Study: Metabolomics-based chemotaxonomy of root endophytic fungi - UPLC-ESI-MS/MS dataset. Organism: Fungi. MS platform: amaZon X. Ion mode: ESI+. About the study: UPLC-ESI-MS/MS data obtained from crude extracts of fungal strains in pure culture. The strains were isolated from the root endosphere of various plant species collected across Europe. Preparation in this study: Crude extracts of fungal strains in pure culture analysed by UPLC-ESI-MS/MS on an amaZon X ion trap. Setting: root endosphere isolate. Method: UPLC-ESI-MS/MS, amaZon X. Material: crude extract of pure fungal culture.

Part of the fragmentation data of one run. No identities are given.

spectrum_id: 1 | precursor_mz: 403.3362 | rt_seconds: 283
> 232.1471 11
> 285.2405 12
> 294.9425 27
> 318.9778 24
> 338.9453 18
> 358.0541 20
> 361.0616 16
> 361.9659 17
> 367.0488 16
> 368.0328 13
> 369.9591 14
> 371.0091 11
> 371.9886 14
> 379.9895 34
> 380.8932 28
> 381.2159 18
> 384.0664 59
> 385.0306 100
> 386.0334 56
> 386.9732 39
> 393.1481 21
> 400.7742 10
END

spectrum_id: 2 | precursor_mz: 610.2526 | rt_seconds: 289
> 493.9237 11
> 494.9807 4
> 534.9546 4
> 551.9596 100
> 552.9263 34
> 553.9736 9
> 570.0372 9
> 577.9794 3
> 591.8925 7
> 592.8774 7
END

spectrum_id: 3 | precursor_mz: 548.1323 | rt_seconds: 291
> 198.0698 5
> 274.0836 8
> 276.0851 8
> 292.0684 19
> 293.0184 4
> 294.0069 3
> 310.0687 36
> 311.0417 5
> 328.0205 6
> 330.6786 3
> 417.1292 6
> 418.1688 11
> 435.1878 3
> 512.2012 12
> 513.1631 4
> 528.2275 11
> 529.2457 8
> 530.1908 100
> 531.1902 26
END

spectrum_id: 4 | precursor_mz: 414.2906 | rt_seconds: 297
> 250.9539 100
> 251.9832 12
> 371.0516 14
> 372.0579 5
> 383.9630 3
> 394.9784 5
END

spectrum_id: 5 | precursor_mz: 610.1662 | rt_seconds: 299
> 561.1853 3
> 562.2212 6
> 563.2020 100
> 564.1805 23
> 565.1754 20
> 590.9531 9
> 591.9761 4
> 593.0458 3
END

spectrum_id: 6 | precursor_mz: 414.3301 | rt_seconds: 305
> 235.9890 7
> 250.9862 23
> 271.1380 16
> 272.0714 7
> 284.9990 7
> 313.2217 8
> 326.1422 7
> 350.1458 8
> 355.0507 21
> 355.9247 8
> 367.0588 6
> 370.0300 9
> 371.1055 9
> 372.0059 20
> 374.0029 15
> 377.0876 7
> 383.0933 8
> 388.1367 6
> 395.0597 100
> 396.0774 39
> 397.0237 22
> 406.0369 6
END

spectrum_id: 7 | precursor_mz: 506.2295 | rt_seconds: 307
> 278.0931 15
> 325.9347 39
> 374.0088 17
> 402.9165 15
> 407.2083 15
> 421.6866 18
> 443.0956 46
> 444.1547 18
> 446.0311 20
> 459.9857 29
> 469.0578 88
> 469.9346 21
> 470.1817 31
> 471.1025 28
> 471.3885 16
> 476.0042 18
> 478.0537 15
> 483.2354 17
> 487.0233 100
> 488.0615 92
> 489.1071 84
> 489.9790 42
END

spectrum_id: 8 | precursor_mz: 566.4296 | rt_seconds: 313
> 274.1142 5
> 292.0544 9
> 293.0613 5
> 310.0508 6
> 311.0718 4
> 511.1359 5
> 511.6527 5
> 512.1160 19
> 513.0562 4
> 513.2330 6
> 514.1890 7
> 529.1998 13
> 529.5969 8
> 530.1420 69
> 530.4664 7
> 531.1827 45
> 532.0442 4
> 532.2570 4
> 547.1719 10
> 548.1575 100
> 548.5931 11
> 549.2218 31
END

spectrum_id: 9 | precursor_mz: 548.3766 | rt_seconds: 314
> 274.0625 10
> 276.0950 8
> 292.1033 25
> 293.1082 11
> 328.0661 5
> 437.1529 6
> 493.2405 6
> 498.0262 5
> 511.2167 11
> 511.4358 5
> 511.6535 7
> 512.1398 23
> 512.9362 12
> 513.1600 7
> 513.9214 7
> 514.2035 10
> 529.0890 22
> 529.3643 6
> 529.6072 17
> 530.0984 100
> 530.2551 9
> 531.1315 30
END

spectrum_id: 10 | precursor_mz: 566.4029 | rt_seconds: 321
> 308.9804 72
> 309.9584 26
> 313.0526 12
> 358.0174 12
> 436.1379 12
> 506.9411 12
> 512.2954 12
> 519.8303 12
> 520.0090 11
> 522.0259 16
> 529.1416 12
> 530.1107 69
> 530.8861 13
> 531.1886 21
> 547.1935 38
> 548.0991 100
> 548.9475 35
> 549.1443 15
> 549.5073 18
> 549.9263 12
> 555.2915 20
> 555.9659 16
END

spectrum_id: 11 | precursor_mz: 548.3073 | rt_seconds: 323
> 285.0352 63
> 286.9948 36
> 309.0109 98
> 351.0531 25
> 477.0213 25
> 484.1797 25
> 488.9505 61
> 498.9871 26
> 500.9841 30
> 503.2157 70
> 517.8990 29
> 524.8214 31
> 528.9637 84
> 529.2192 32
> 529.6636 33
> 530.1914 100
> 530.9122 89
> 531.2166 57
> 531.7694 34
> 531.9860 46
> 538.7355 31
> 540.3281 27
END

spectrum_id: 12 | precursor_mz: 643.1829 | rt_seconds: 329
> 209.1278 11
> 411.1886 100
> 412.2766 25
> 480.8656 8
> 483.9294 10
> 507.9452 9
> 514.9120 16
> 515.9188 10
> 518.1667 8
> 595.7662 31
> 596.7831 16
> 611.8405 8
> 620.4947 11
> 621.1624 10
> 623.2982 14
> 624.0930 48
> 624.8541 20
> 625.0599 19
> 625.2753 36
> 626.0530 22
> 626.2313 9
> 641.1195 11
END

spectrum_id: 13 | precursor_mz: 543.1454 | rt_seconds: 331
> 469.0400 3
> 471.0376 25
> 472.0085 6
> 480.9578 3
> 486.9925 19
> 487.9922 6
> 494.2149 3
> 497.0002 25
> 497.9725 9
> 499.0114 30
> 499.9800 8
> 514.9814 100
> 515.9501 26
> 517.0009 7
> 524.2367 3
> 524.9493 62
> 525.9617 19
> 526.9506 6
END

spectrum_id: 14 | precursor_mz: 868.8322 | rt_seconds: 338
> 380.2823 15
> 381.2433 12
> 398.3513 50
> 399.3232 61
> 706.4040 100
> 707.3657 99
> 708.3696 28
> 722.3941 73
> 723.3839 76
> 724.3622 27
> 851.4138 16
END

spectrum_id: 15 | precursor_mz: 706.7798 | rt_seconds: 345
> 380.3199 11
> 398.1797 15
> 398.4388 12
> 399.3021 28
> 400.2404 3
> 400.4330 3
> 413.3351 4
> 448.8660 6
> 521.6781 4
> 560.3215 100
> 561.3240 47
> 562.3525 26
> 563.3721 8
> 644.0225 4
> 679.8976 3
END

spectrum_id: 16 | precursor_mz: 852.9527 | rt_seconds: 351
> 398.3270 33
> 399.3499 17
> 706.3882 67
> 707.4053 100
> 708.4130 35
> 709.3666 5
> 850.6161 24
> 851.4464 7
END

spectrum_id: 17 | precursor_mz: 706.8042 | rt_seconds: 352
> 326.9594 5
> 398.3263 44
> 399.2792 16
> 400.4329 6
> 450.9464 6
> 511.1132 5
> 560.3106 100
> 561.3110 56
> 562.4171 6
> 629.9553 5
> 642.9282 5
> 648.0291 8
> 659.9363 6
> 661.0875 6
> 672.8406 6
> 675.8732 7
> 687.1462 17
> 687.8818 13
> 688.2746 13
> 689.0023 13
> 689.3351 7
> 689.8287 6
END

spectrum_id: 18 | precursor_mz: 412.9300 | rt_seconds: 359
> 157.0742 17
> 181.0363 15
> 284.9748 14
> 333.1532 14
> 351.0549 14
> 371.0736 24
> 375.0630 25
> 377.2596 30
> 380.0143 33
> 382.3253 20
> 383.2998 19
> 383.9442 14
> 385.1017 18
> 390.2137 17
> 393.1219 26
> 394.1361 26
> 394.3029 18
> 395.0145 20
> 395.2281 15
> 396.2419 100
> 397.0708 24
> 398.2823 14
END

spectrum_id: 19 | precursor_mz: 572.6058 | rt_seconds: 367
> 495.0122 4
> 511.0019 20
> 511.9566 23
> 512.9897 4
> 526.0402 9
> 527.0128 21
> 527.9996 9
> 529.0422 3
> 538.9857 77
> 539.9976 19
> 540.9632 100
> 541.9565 32
> 543.0095 5
> 552.9904 10
> 554.0049 3
END

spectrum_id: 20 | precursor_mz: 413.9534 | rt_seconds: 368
> 261.1804 4
> 276.9691 4
> 289.1381 4
> 302.1202 5
> 319.9918 7
> 351.0995 5
> 353.0463 8
> 353.9315 12
> 356.0845 6
> 358.8982 6
> 371.0257 8
> 377.1270 8
> 378.1697 4
> 382.2242 5
> 385.0402 4
> 394.1917 8
> 394.6794 4
> 395.0579 10
> 396.0848 25
> 396.4281 9
> 397.2633 16
> 412.2539 100
END

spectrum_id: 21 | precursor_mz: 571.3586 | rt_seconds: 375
> 340.9811 11
> 492.9951 8
> 509.1444 6
> 510.9936 24
> 511.9343 8
> 525.9036 7
> 527.0034 32
> 529.0155 13
> 536.9868 6
> 537.9632 6
> 538.9996 45
> 539.9551 17
> 540.9421 100
> 541.9630 19
> 548.9796 5
> 551.1733 13
> 551.9906 14
> 553.0416 34
> 554.0513 17
> 554.9822 88
> 568.0044 10
> 569.0258 7
END

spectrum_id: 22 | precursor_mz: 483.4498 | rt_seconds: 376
> 355.0732 11
> 356.9974 7
> 389.0135 54
> 390.0878 15
> 403.0696 34
> 405.1011 36
> 406.0993 52
> 407.1051 23
> 421.0975 100
> 422.1228 37
> 423.0539 16
> 424.0727 9
> 433.0602 14
> 437.0511 9
> 447.0721 10
> 449.2258 7
> 454.5219 6
> 464.0713 9
> 465.0397 66
> 466.0935 29
> 467.0968 17
> 474.9293 8
END

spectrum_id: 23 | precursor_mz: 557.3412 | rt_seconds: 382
> 496.9958 3
> 498.0293 6
> 524.9501 100
> 525.9219 64
> 526.9450 22
> 527.9875 5
> 529.0215 11
> 538.9781 40
> 539.9866 10
> 541.9514 86
> 542.9387 28
> 543.9868 7
END

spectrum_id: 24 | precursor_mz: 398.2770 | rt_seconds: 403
> 121.1468 21
> 142.0465 37
> 144.9803 40
> 157.0787 55
> 163.0763 33
> 171.1302 22
> 183.0715 34
> 197.1364 22
> 201.1816 92
> 211.1588 21
> 212.0850 32
> 219.1491 43
> 232.0220 26
> 253.1218 31
> 327.2354 88
> 328.2845 40
> 368.2967 31
> 368.7730 23
> 381.1094 35
> 382.1909 46
> 383.2900 100
> 384.3656 21
END

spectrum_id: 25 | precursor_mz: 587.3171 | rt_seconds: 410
> 209.0852 10
> 322.1669 35
> 393.2271 20
> 508.9860 67
> 509.9812 25
> 511.0041 100
> 511.9240 20
> 524.9856 19
> 525.9980 8
> 526.9448 48
> 527.9258 11
> 536.9471 36
> 537.9661 19
> 540.9859 93
> 541.9854 35
> 543.0185 9
> 554.9796 30
> 555.9761 14
> 557.0135 12
> 568.9658 50
> 569.9625 14
> 570.9506 18
END

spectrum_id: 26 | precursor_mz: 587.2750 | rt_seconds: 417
> 508.9933 52
> 510.0007 17
> 510.9941 45
> 512.0493 18
> 513.0115 15
> 526.0659 15
> 526.9832 53
> 527.9701 28
> 529.0120 25
> 536.9164 27
> 540.9896 57
> 541.9435 17
> 543.0134 13
> 553.0100 32
> 554.0214 77
> 554.9609 56
> 555.9894 23
> 556.9243 22
> 557.3148 28
> 568.9530 64
> 569.9323 22
> 570.9680 100
END

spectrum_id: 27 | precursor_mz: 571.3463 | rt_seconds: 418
> 299.0405 9
> 318.9943 33
> 325.0270 19
> 497.0197 9
> 511.0387 15
> 515.0079 11
> 525.0331 33
> 525.9366 10
> 527.0089 21
> 527.9812 11
> 535.0373 53
> 535.9995 25
> 538.9449 84
> 540.0166 38
> 540.9829 100
> 541.9680 26
> 542.9168 12
> 552.1304 11
> 552.9736 88
> 554.0162 45
> 554.9821 40
> 555.9221 16
END

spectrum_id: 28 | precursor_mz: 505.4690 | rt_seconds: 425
> 246.1439 4
> 273.2098 6
> 291.2029 3
> 292.2271 3
> 306.0950 3
> 351.1183 5
> 358.2310 8
> 359.2316 41
> 360.2243 11
> 377.2012 54
> 378.2243 9
> 444.2325 3
> 460.2305 100
> 461.2472 17
> 462.2054 5
> 477.3310 3
> 487.0058 3
> 488.2103 89
> 489.2231 27
END

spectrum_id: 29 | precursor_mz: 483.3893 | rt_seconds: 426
> 214.0909 59
> 215.0764 10
> 232.1024 21
> 337.2205 9
> 355.2768 3
> 372.1075 4
> 465.2855 7
> 466.2112 100
> 467.2633 33
> 468.3447 3
END

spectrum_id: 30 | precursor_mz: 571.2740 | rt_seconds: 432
> 510.2166 4
> 534.9662 76
> 535.9915 23
> 536.9852 4
> 538.9794 31
> 539.9852 12
> 540.9653 4
> 552.9797 100
> 553.9606 27
> 555.0098 7
END

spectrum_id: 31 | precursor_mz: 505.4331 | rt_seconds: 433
> 292.1128 14
> 358.0514 11
> 359.1948 44
> 360.2146 18
> 373.0562 23
> 377.2502 66
> 379.1406 17
> 445.9471 16
> 447.1689 75
> 458.8709 11
> 460.2676 85
> 461.1383 17
> 462.0295 11
> 463.1025 13
> 470.2485 28
> 485.7217 13
> 486.1793 35
> 486.9187 33
> 487.1977 54
> 488.2291 100
> 489.0448 49
> 489.2111 15
END

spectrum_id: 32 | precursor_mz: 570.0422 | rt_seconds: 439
> 353.1792 11
> 509.2585 100
> 510.2512 29
> 511.2961 6
> 552.9976 6
END

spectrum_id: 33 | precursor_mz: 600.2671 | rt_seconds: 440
> 271.0762 10
> 305.0020 10
> 350.0621 11
> 351.0927 8
> 352.0966 59
> 353.0291 12
> 368.0998 88
> 369.0886 37
> 411.0710 11
> 436.1242 100
> 437.0919 33
> 532.0299 10
> 533.0592 9
> 539.5991 7
> 540.0367 7
> 564.1065 8
> 568.9443 16
> 571.0555 7
> 577.0153 7
> 581.1573 9
> 582.9673 8
> 592.0549 14
END

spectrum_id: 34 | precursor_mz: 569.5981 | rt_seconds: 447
> 319.0450 11
> 353.2263 12
> 493.1033 14
> 509.2805 100
> 510.2640 32
> 511.0043 12
> 511.2636 5
> 524.9797 6
> 526.9993 5
> 535.0013 51
> 536.9824 4
> 537.9756 4
> 539.0001 41
> 540.0389 12
> 541.0237 5
> 550.0298 4
> 551.1747 5
> 552.9634 86
> 553.9446 14
> 554.9546 5
> 555.9414 20
> 557.0016 4
END

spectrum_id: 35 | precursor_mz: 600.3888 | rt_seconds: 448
> 351.9332 44
> 368.0216 86
> 436.1068 95
> 437.0601 37
> 497.0435 43
> 524.9974 45
> 538.9622 33
> 540.0770 44
> 541.9548 31
> 553.8453 44
> 559.9774 31
> 566.9783 41
> 568.9513 100
> 569.1431 36
> 569.9498 50
> 570.9415 36
> 572.8837 32
> 581.0430 84
> 582.0295 86
> 582.4105 31
> 582.9865 98
> 583.3211 46
END

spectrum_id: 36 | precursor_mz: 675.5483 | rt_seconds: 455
> 528.2716 6
> 546.1847 5
> 563.2824 6
> 585.3409 28
> 586.3044 9
> 603.2656 5
> 613.1862 11
> 614.2784 6
> 629.3040 19
> 630.2460 7
> 631.3138 100
> 632.2604 32
> 633.2768 9
> 639.3378 10
> 647.2615 11
> 648.3197 7
> 656.0526 7
> 656.3746 7
> 656.9164 5
> 657.2714 72
> 658.2706 35
> 659.3273 8
END

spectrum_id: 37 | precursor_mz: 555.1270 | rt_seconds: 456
> 519.2013 3
> 522.9924 100
> 523.9755 31
> 525.0317 10
> 526.9651 16
> 527.9949 6
> 536.8818 5
> 538.2085 5
> 539.1287 5
END

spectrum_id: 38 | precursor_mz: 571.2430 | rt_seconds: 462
> 286.9624 7
> 437.1093 8
> 511.0114 14
> 512.0350 10
> 520.9879 17
> 521.9825 5
> 524.9756 17
> 526.0167 7
> 527.0270 7
> 528.9866 5
> 534.9857 45
> 535.9885 20
> 536.9637 5
> 538.9733 36
> 539.9960 25
> 540.9622 100
> 552.2108 5
> 552.9724 96
> 553.9678 35
> 554.9873 19
> 555.9644 33
> 557.0153 9
END

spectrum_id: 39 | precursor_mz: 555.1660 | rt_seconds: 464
> 291.0939 7
> 422.1339 10
> 495.0471 9
> 498.9759 15
> 508.9725 9
> 511.0577 15
> 512.9733 8
> 521.0964 7
> 522.9647 57
> 523.9738 10
> 524.9325 24
> 526.0075 24
> 526.9465 88
> 528.0101 23
> 529.0768 6
> 535.2857 7
> 536.1122 12
> 536.9718 15
> 537.2578 9
> 538.0614 21
> 538.9568 100
> 541.9432 15
END

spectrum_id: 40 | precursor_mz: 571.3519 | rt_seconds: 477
> 510.9648 35
> 511.9951 13
> 513.0143 4
> 538.9576 22
> 539.9802 7
> 540.9567 9
> 556.0023 100
> 556.9623 35
> 557.9957 6
END

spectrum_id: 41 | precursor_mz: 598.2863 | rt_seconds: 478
> 554.9569 9
> 556.0188 5
> 557.0095 10
> 566.9070 9
> 570.9803 45
> 571.9876 8
> 576.4231 9
> 580.8682 10
> 581.4042 49
> 581.9164 100
> 582.4140 37
> 582.9128 50
> 583.3809 20
> 583.8877 27
> 584.4259 11
> 585.0285 10
> 588.9153 12
> 589.3705 9
> 589.9011 64
> 590.3817 35
> 590.9094 21
> 591.8491 6
END

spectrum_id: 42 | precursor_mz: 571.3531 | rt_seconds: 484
> 511.0300 30
> 512.0285 11
> 512.9944 4
> 522.0283 4
> 525.0302 6
> 538.9777 18
> 539.9827 7
> 541.0142 7
> 553.0299 19
> 554.0350 7
> 555.0199 6
> 555.9894 100
> 556.9613 34
> 557.9369 8
END

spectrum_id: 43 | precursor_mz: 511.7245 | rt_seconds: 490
> 214.0930 56
> 215.1096 11
> 232.1483 6
> 318.9768 5
> 365.3191 5
> 396.2952 26
> 397.3274 11
> 400.2409 3
> 401.2252 3
> 455.0018 4
> 464.9643 4
> 482.9884 11
> 483.9566 3
> 493.2513 11
> 494.2363 100
> 495.2755 27
> 496.2410 8
END

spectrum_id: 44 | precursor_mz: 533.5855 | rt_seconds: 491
> 319.1450 3
> 320.2553 4
> 334.0205 3
> 351.1064 5
> 386.2330 10
> 387.2795 48
> 388.2771 10
> 397.1497 3
> 405.2630 68
> 406.2399 21
> 472.2271 7
> 488.2728 97
> 489.2579 40
> 490.3223 8
> 491.9682 5
> 500.3351 6
> 505.2084 4
> 514.0021 7
> 514.9833 21
> 515.2905 4
> 516.2187 100
> 517.2178 39
END

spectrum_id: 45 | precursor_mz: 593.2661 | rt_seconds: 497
> 214.1061 30
> 232.1052 72
> 233.1793 40
> 234.1353 7
> 332.2169 8
> 342.2430 10
> 360.2010 59
> 361.1894 17
> 445.2627 21
> 446.2408 7
> 453.2432 12
> 462.2391 9
> 546.9734 18
> 561.9680 45
> 562.9742 35
> 563.9675 97
> 564.9810 31
> 573.2749 36
> 574.2280 100
> 575.1912 49
> 576.1693 15
> 577.9234 17
END

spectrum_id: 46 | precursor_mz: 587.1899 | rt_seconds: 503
> 285.0220 4
> 303.0134 10
> 313.0172 11
> 331.0039 69
> 332.0082 13
> 526.9740 22
> 527.9722 11
> 554.9368 100
> 555.9304 26
> 556.7728 4
END

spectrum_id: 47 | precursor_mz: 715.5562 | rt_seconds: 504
> 399.1612 6
> 417.1292 8
> 437.1285 4
> 500.1954 10
> 501.1751 4
> 528.1371 16
> 529.1065 5
> 545.1456 100
> 546.1479 31
> 547.1788 9
> 569.2831 6
> 570.2822 3
> 587.2367 6
> 670.3792 7
> 679.4023 7
> 680.3398 8
> 696.1879 3
> 697.2587 12
> 698.2873 19
> 699.3179 4
END

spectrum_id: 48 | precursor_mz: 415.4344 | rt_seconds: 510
> 119.1246 100
> 120.1146 17
> 127.0373 10
> 133.0795 16
> 151.1490 4
> 247.0480 6
> 251.0552 4
> 277.0476 8
> 279.1104 8
> 295.0560 33
> 296.1228 4
> 397.1551 11
END

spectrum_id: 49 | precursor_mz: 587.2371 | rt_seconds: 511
> 313.0296 4
> 331.0361 16
> 511.0085 4
> 525.0790 10
> 526.0226 10
> 526.9998 37
> 527.9581 12
> 528.9798 7
> 552.9864 9
> 554.0364 9
> 554.9955 44
> 555.9717 21
> 556.9785 11
> 570.0112 34
> 571.0270 41
> 571.9728 100
> 572.9692 35
> 573.9553 9
END

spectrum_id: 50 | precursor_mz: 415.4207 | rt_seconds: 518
> 119.0987 100
> 120.0537 13
> 127.0591 8
> 133.1189 15
> 145.0127 3
> 214.1335 4
> 246.9215 5
> 248.0356 5
> 251.1017 5
> 258.9829 4
> 277.0021 9
> 279.0872 7
> 295.1113 29
> 310.0392 5
> 369.0367 4
> 370.2089 5
> 389.0924 5
> 396.0598 3
> 396.3123 7
> 397.1859 22
> 398.2461 7
> 408.4905 4
END

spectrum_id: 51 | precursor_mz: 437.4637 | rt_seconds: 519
> 161.0973 38
> 168.0024 23
> 303.1227 70
> 304.0873 29
> 327.1176 25
> 340.9878 24
> 375.2501 29
> 376.2369 19
> 377.2014 19
> 379.0284 30
> 390.0454 19
> 391.1999 19
> 402.2315 28
> 408.1929 39
> 409.2986 25
> 413.2729 19
> 418.2122 56
> 419.1094 100
> 419.3360 40
> 419.7243 24
> 420.1201 22
> 421.2905 27
END

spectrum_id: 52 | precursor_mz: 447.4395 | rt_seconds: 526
> 218.0817 4
> 247.1623 15
> 263.0852 4
> 336.1230 5
> 367.0795 4
> 375.2184 6
> 428.2947 15
> 429.3151 100
> 430.2501 26
END

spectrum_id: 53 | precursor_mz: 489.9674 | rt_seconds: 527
> 202.0749 3
> 220.0411 3
> 230.0585 19
> 254.0641 8
> 266.0728 46
> 267.0484 8
> 280.1003 4
> 292.0882 28
> 293.0757 4
> 294.1199 5
> 322.1084 10
> 334.1006 11
> 335.0921 4
> 350.1555 6
> 360.1473 6
> 376.1921 3
> 380.2010 3
> 470.2817 6
> 472.2645 100
> 473.2197 33
END

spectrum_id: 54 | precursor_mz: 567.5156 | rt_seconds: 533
> 214.1248 20
> 215.0571 8
> 232.0999 20
> 233.1297 3
> 265.2110 3
> 318.2220 97
> 319.2441 30
> 320.2649 3
> 336.2078 6
> 354.2613 3
> 421.2396 13
> 549.2438 16
> 550.2568 100
> 551.2510 23
> 552.2461 4
END

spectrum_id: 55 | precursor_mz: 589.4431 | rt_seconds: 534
> 308.1362 10
> 325.1325 14
> 330.2433 8
> 357.2188 11
> 375.2499 5
> 376.2134 6
> 421.2283 9
> 442.3218 18
> 443.3177 47
> 444.3238 11
> 461.2764 59
> 462.2864 21
> 528.1608 6
> 544.2879 78
> 545.2875 26
> 546.2609 6
> 555.9344 16
> 560.0076 4
> 571.2060 9
> 572.2524 100
> 572.9890 8
> 573.2534 32
END

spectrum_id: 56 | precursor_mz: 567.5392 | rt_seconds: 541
> 214.1250 25
> 215.1065 7
> 232.0785 21
> 318.2339 100
> 319.2260 16
> 354.0859 8
> 366.0423 6
> 421.1857 10
> 466.2181 16
> 467.2675 11
> 474.0959 17
> 494.2353 10
> 538.9918 6
> 548.2858 8
> 549.3356 14
> 550.2494 83
> 550.9069 10
> 551.3581 23
> 551.9097 24
> 552.4113 13
> 553.9733 11
> 558.4027 7
END

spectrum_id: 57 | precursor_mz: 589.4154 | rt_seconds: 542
> 260.9915 43
> 262.0459 15
> 443.2063 39
> 461.3568 52
> 492.0871 45
> 499.0673 15
> 529.0220 17
> 544.2010 56
> 544.9893 17
> 555.9340 71
> 557.0164 89
> 558.0165 100
> 559.9584 33
> 570.0972 43
> 570.9882 56
> 571.9455 52
> 572.2350 90
> 572.9918 20
> 573.2061 17
> 574.3876 22
> 574.8881 16
> 579.9038 15
END

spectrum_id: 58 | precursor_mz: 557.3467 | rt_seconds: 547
> 214.1526 3
> 513.0371 8
> 525.0384 46
> 526.0200 41
> 527.0132 12
> 539.0046 100
> 540.0054 37
> 540.9945 7
END

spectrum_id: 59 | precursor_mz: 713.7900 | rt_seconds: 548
> 488.1589 7
> 489.1729 10
> 551.3587 15
> 567.3172 25
> 568.3166 8
> 569.2184 98
> 570.1666 28
> 585.2540 23
> 586.2999 9
> 587.3143 18
> 650.3525 8
> 652.2686 20
> 668.2939 22
> 669.2714 14
> 670.2962 25
> 678.3344 12
> 680.2990 20
> 694.3796 72
> 695.3139 100
> 696.3173 99
> 697.3041 57
> 698.3110 16
END

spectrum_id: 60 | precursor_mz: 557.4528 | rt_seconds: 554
> 273.0370 7
> 287.0054 19
> 510.9730 3
> 513.0112 8
> 525.0070 34
> 526.0110 36
> 526.9800 14
> 528.0266 3
> 539.0084 100
> 540.0178 36
> 540.9694 8
END

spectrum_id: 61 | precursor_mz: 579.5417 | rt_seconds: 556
> 337.2800 4
> 530.9836 19
> 532.0116 4
> 537.9432 4
> 546.9781 8
> 548.0011 100
> 548.9684 55
> 549.9773 11
> 561.0284 10
> 562.0372 8
> 563.0100 5
END

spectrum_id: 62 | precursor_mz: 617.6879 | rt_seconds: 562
> 214.0730 9
> 232.1204 25
> 261.2133 35
> 283.0615 6
> 317.2365 15
> 318.2350 5
> 335.2115 10
> 336.2947 4
> 358.2581 6
> 377.1417 5
> 386.2522 20
> 387.3310 7
> 451.1827 8
> 453.2511 10
> 471.2957 21
> 472.3297 5
> 488.2384 4
> 582.2795 5
> 599.2859 20
> 600.2623 100
> 601.2146 34
> 602.2773 9
END

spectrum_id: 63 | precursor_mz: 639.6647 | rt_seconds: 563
> 254.0527 4
> 304.0159 4
> 349.0689 5
> 350.0506 6
> 351.1423 5
> 388.0531 4
> 405.1904 9
> 407.1708 5
> 493.2829 40
> 494.2562 14
> 495.2775 12
> 511.2590 76
> 512.2903 22
> 513.2615 21
> 524.3946 5
> 552.2571 14
> 594.2632 69
> 595.2798 27
> 596.3130 17
> 622.2352 100
> 623.2359 25
> 624.2686 22
END
